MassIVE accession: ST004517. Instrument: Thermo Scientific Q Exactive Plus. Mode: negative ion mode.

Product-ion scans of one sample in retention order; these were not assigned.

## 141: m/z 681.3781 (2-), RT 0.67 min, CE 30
97.4402 ... 5
130.9836 ... 35
131.9848 ... 6
146.9608 ... 10
158.9786 ... 100
159.9798 ... 11
160.9769 ... 8
174.9560 ... 72
272.9589 ... 84
273.9601 ... 26
274.9570 ... 15
288.9362 ... 40
290.9375 ... 6
304.9143 ... 39
306.9177 ... 6
386.9402 ... 11
387.9407 ... 5
388.9387 ... 7
402.9168 ... 16
403.9178 ... 5
404.9140 ... 7
434.8707 ... 9
500.9193 ... 10
502.9186 ... 9
516.8965 ... 9
550.8501 ... 10
564.8305 ... 6
974.8536 ... 6

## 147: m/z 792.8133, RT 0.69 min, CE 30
84.9502 ... 2
130.9837 ... 7
146.9610 ... 17
158.9785 ... 16
174.9560 ... 100
259.9794 ... 3
272.9597 ... 6
288.9356 ... 22
289.9391 ... 3
304.9144 ... 69
305.9178 ... 3
353.8759 ... 2
402.3801 ... 2
418.8967 ... 6
434.8714 ... 14
532.8763 ... 4
548.8539 ... 13
590.6342 ... 2
678.8098 ... 16
764.1279 ... 3
792.8151 ... 4

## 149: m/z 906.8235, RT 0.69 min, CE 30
130.9837 ... 36
146.9612 ... 16
158.9787 ... 49
174.9560 ... 100
223.1427 ... 13
272.9589 ... 25
274.9551 ... 12
288.9384 ... 44
304.9154 ... 72
410.9443 ... 13
418.8939 ... 15
507.8191 ... 11
662.4338 ... 12
706.7938 ... 13
792.8021 ... 18
887.5912 ... 12

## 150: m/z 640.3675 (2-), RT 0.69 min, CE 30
95.7237 ... 8
105.9670 ... 8
130.9838 ... 42
132.9813 ... 11
145.7920 ... 8
146.9615 ... 14
158.9786 ... 100
159.9797 ... 13
160.9763 ... 13
174.9561 ... 96
259.0789 ... 8
271.8071 ... 8
272.9589 ... 60
273.9600 ... 24
274.9585 ... 19
288.9363 ... 80
304.9149 ... 47
402.9173 ... 17
418.8994 ... 9
594.8334 ... 9
1199.7020 ... 11

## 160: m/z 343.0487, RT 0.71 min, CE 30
130.9835 ... 10
145.0982 ... 22
146.9612 ... 11
157.9944 ... 15
158.9784 ... 11
160.9756 ... 3
173.9720 ... 5
174.9558 ... 23
176.0435 ... 3
201.0734 ... 4
203.0882 ... 2
214.0568 ... 7
229.0677 ... 20
231.0835 ... 39
232.0856 ... 3
243.0298 ... 5
247.0612 ... 6
259.0783 ... 100
260.0804 ... 6
274.9569 ... 5
275.0560 ... 70
276.0591 ... 2
297.0545 ... 3
343.0480 ... 6

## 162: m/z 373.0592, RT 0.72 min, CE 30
102.9887 ... 5
130.9836 ... 56
131.0825 ... 3
145.0980 ... 5
146.9616 ... 9
154.0620 ... 17
157.9947 ... 6
158.9785 ... 100
159.9795 ... 4
161.0932 ... 2
174.9560 ... 35
176.0446 ... 3
194.0448 ... 8
202.9034 ... 5
204.9016 ... 2
214.0580 ... 3
222.0360 ... 24
231.0840 ... 15
244.0320 ... 2
259.0783 ... 23
287.0828 ... 3
288.8632 ... 2
288.9365 ... 20
290.0249 ... 4
304.9142 ... 10
355.1037 ... 7
373.0594 ... 35

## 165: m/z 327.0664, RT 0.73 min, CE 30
102.9887 ... 4
130.9836 ... 51
131.9845 ... 4
145.0982 ... 4
146.9612 ... 14
157.9943 ... 5
158.9786 ... 100
159.9798 ... 9
174.9561 ... 37
176.0442 ... 11
214.0573 ... 3
231.0838 ... 15
242.9414 ... 9
244.0315 ... 5
259.0785 ... 43
260.0798 ... 3

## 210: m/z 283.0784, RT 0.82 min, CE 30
61.9884 ... 100

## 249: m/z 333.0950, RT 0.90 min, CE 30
78.9591 ... 10
79.9574 ... 7
87.0087 ... 4
89.0244 ... 100
96.9603 ... 3
96.9695 ... 6
110.0245 ... 4
117.0196 ... 3
124.0401 ... 4
197.0221 ... 29
200.0569 ... 3
215.0329 ... 9
243.0622 ... 17
253.1196 ... 5
288.0555 ... 6
314.9325 ... 2
333.0949 ... 30

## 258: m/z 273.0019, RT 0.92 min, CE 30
73.0294 ... 19
99.0086 ... 3
117.0192 ... 100
133.0141 ... 5
172.9765 ... 4
227.0663 ... 2

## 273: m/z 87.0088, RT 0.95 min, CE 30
59.0138 ... 5
70.0836 ... 3
87.0087 ... 100

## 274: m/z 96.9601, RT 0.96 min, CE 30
78.9590 ... 5
79.9573 ... 4
96.9600 ... 100
